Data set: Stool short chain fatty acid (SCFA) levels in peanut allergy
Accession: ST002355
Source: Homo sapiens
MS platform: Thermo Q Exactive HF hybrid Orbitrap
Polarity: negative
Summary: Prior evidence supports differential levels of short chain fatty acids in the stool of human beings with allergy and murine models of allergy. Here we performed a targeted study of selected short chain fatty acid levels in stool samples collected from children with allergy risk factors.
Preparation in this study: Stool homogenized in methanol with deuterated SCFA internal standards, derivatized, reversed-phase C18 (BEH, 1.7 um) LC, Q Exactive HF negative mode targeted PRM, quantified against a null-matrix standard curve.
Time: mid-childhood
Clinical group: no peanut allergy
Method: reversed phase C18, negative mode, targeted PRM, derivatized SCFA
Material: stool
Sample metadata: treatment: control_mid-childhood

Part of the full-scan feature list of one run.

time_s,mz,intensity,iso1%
261,437.8479,1.7e4,-
261,200.1284,1.4e4,-
261,365.8487,9.9e3,-
261,240.9241,9.9e3,-
261,371.8495,9.1e3,-
261,246.9229,8.0e3,-
261,411.8542,1.6e4,-
261,231.8707,1.3e4,-
262,388.8908,2.0e4,-
262,207.8772,9.6e3,-
262,284.0888,8.5e3,-
262,216.8694,8.0e3,-
262,349.8419,8.5e3,-
262,340.8767,8.2e3,-
262,333.9147,7.6e3,-
262,235.8612,1.6e4,-
262,301.9340,1.2e4,-
262,184.8888,1.1e4,-
262,320.8636,9.1e3,-
263,370.8863,2.7e4,-
263,255.0328,1.7e4,-
263,159.1015,1.4e4,-
263,355.8546,1.4e4,-
263,202.9601,1.2e4,-
263,355.8931,1.1e4,-
263,247.8897,1.1e4,-
263,356.9235,1.0e4,-
263,240.8864,7.9e3,-
263,171.0264,1.5e4,-
263,385.8795,1.2e4,-
263,288.9529,1.2e4,-
263,163.8458,8.6e3,-
263,496.2310,1.4e4,-
263,169.0495,1.1e4,-
263,312.8845,1.1e4,-
263,255.9504,9.1e3,-
263,168.9464,8.2e3,-
264,256.8947,2.1e4,-
264,317.9216,9.7e3,-
264,224.9025,8.7e3,-
264,367.8378,8.0e3,-
264,187.0134,1.6e4,-
264,201.8012,1.3e4,-
264,226.8996,1.2e4,-
264,193.9313,1.1e4,-
264,456.8783,9.9e3,-
264,417.9246,9.8e3,-
264,237.8965,9.3e3,-
264,222.9188,8.7e3,-
264,294.8846,1.6e4,-
264,292.9864,1.5e4,-
264,306.8770,1.4e4,-
264,364.8773,8.4e3,-
265,249.9342,2.2e4,-
265,224.8823,1.7e4,-
265,345.9013,1.4e4,-
265,175.0601,1.1e4,-
265,319.9832,1.0e4,-
265,160.9143,2.2e4,-
265,164.8350,1.3e4,-
265,213.0373,1.1e4,-
265,176.8163,1.1e4,-
265,298.9007,9.5e3,-
265,287.9157,9.1e3,-
265,492.8050,8.2e3,-
265,189.0292,7.9e3,-
265,423.8425,1.1e4,-
265,178.8778,1.0e4,-
265,327.8591,9.7e3,-
265,247.8843,9.3e3,-
265,191.9309,8.8e3,-
265,273.8843,7.6e3,-
265,316.8870,2.4e4,-
265,249.9044,2.1e4,-
265,168.9191,1.1e4,-
265,360.8575,1.1e4,-
265,152.8825,8.7e3,-
266,198.8846,1.5e4,-
266,174.0010,1.2e4,-
266,292.9000,9.6e3,-
266,308.9116,9.1e3,-
266,187.9104,9.0e3,-
266,367.9060,8.8e3,-
266,357.8567,7.3e3,-
266,183.0265,1.6e4,-
266,284.9243,1.5e4,-
266,166.9601,9.5e3,-
266,271.9068,8.9e3,-
267,284.8858,1.6e4,-
267,342.9471,9.8e3,-
267,384.8932,1.0e4,-
267,237.8968,1.3e4,-
267,218.9696,9.6e3,-
267,464.8686,8.8e3,-
267,367.8377,8.3e3,-
267,218.8950,7.2e3,-
267,314.8734,6.9e3,-
268,224.9121,2.0e4,-
268,174.9139,1.8e4,-
268,154.9453,1.5e4,-
268,284.9157,1.1e4,-
268,375.8431,1.1e4,-
268,243.9556,1.0e4,-
268,311.8515,1.0e4,-
268,312.8579,8.9e3,-
268,320.8905,8.0e3,-
268,159.9641,1.7e4,-
268,237.8968,1.2e4,-
268,226.8993,1.1e4,-
268,171.0190,1.0e4,-
268,333.8382,7.7e3,-
268,223.9016,2.2e4,-
268,359.8617,1.4e4,-
268,267.9234,1.2e4,-
268,250.9151,1.0e4,-
268,445.8311,8.6e3,-
269,266.9942,9.6e3,-
269,198.8847,9.6e3,-
269,258.8916,9.5e3,-
269,159.0844,9.4e3,-
269,470.8857,7.8e3,-
269,319.9831,7.8e3,-
269,225.0070,1.8e4,-
269,373.9047,1.0e4,-
269,319.8885,9.0e3,-
269,264.9281,1.6e4,-
270,236.9117,7.1e3,-
270,416.8464,1.0e4,-
270,464.8782,9.4e3,-
270,317.9216,9.2e3,-
270,207.9840,8.2e3,-
270,161.8929,8.1e3,-
270,192.0657,7.5e3,-
270,174.9960,1.6e4,-
270,210.9828,1.1e4,-
270,222.9188,9.4e3,-
270,326.8792,1.4e4,-
270,247.8897,9.7e3,-
270,199.0017,8.4e3,-
270,254.9052,8.2e3,-
271,155.8730,1.1e4,-
271,191.9301,8.4e3,-
271,273.8845,7.7e3,-
271,340.8767,1.0e4,-
271,458.8613,8.9e3,-
271,379.9214,8.7e3,-
271,151.0389,7.7e3,-
271,177.9046,1.1e4,-
271,220.9232,1.0e4,-
271,286.9117,8.1e3,-
271,224.9025,7.2e3,-
271,164.8944,8.3e3,-
271,495.8455,7.7e3,-
272,356.9236,1.0e4,-
272,333.8771,9.1e3,-
272,168.9471,9.0e3,-
272,273.0977,8.1e3,-
272,212.8766,6.8e3,-
272,312.8843,1.1e4,-
272,268.9204,1.2e4,-
272,375.8432,1.2e4,-
272,239.9345,8.5e3,-
272,371.8495,7.8e3,-
272,240.8864,7.3e3,-
273,180.9292,1.5e4,-
273,306.8584,9.7e3,-
273,254.9052,8.6e3,-
273,355.8930,8.5e3,-
273,219.9305,8.4e3,-
273,173.0445,7.5e3,-
273,265.0303,2.0e4,-
273,464.8686,9.8e3,-
273,456.8782,9.6e3,-
273,388.8736,1.1e4,-
273,226.8995,1.1e4,-
273,227.0530,9.6e3,-
273,239.1282,9.4e3,-
273,214.9697,8.1e3,-
273,266.8725,7.8e3,-
274,237.8969,1.5e4,-
274,293.0607,1.5e4,-
274,194.9265,1.0e4,-
274,199.0015,7.8e3,-
274,172.8292,7.6e3,-
274,208.8364,9.1e3,-
274,208.9825,8.8e3,-
274,178.8777,7.2e3,-
274,154.9950,1.4e4,-
274,360.8575,1.1e4,-
274,359.8618,7.5e3,-
274,207.8771,7.3e3,-
274,193.9258,6.8e3,-
275,168.9191,1.1e4,-
275,250.9151,9.0e3,-
275,281.8544,8.5e3,-
275,159.9807,8.1e3,-
275,159.1015,1.0e4,-
275,244.9849,7.5e3,-
275,310.8869,8.7e3,-
275,204.9659,7.9e3,-
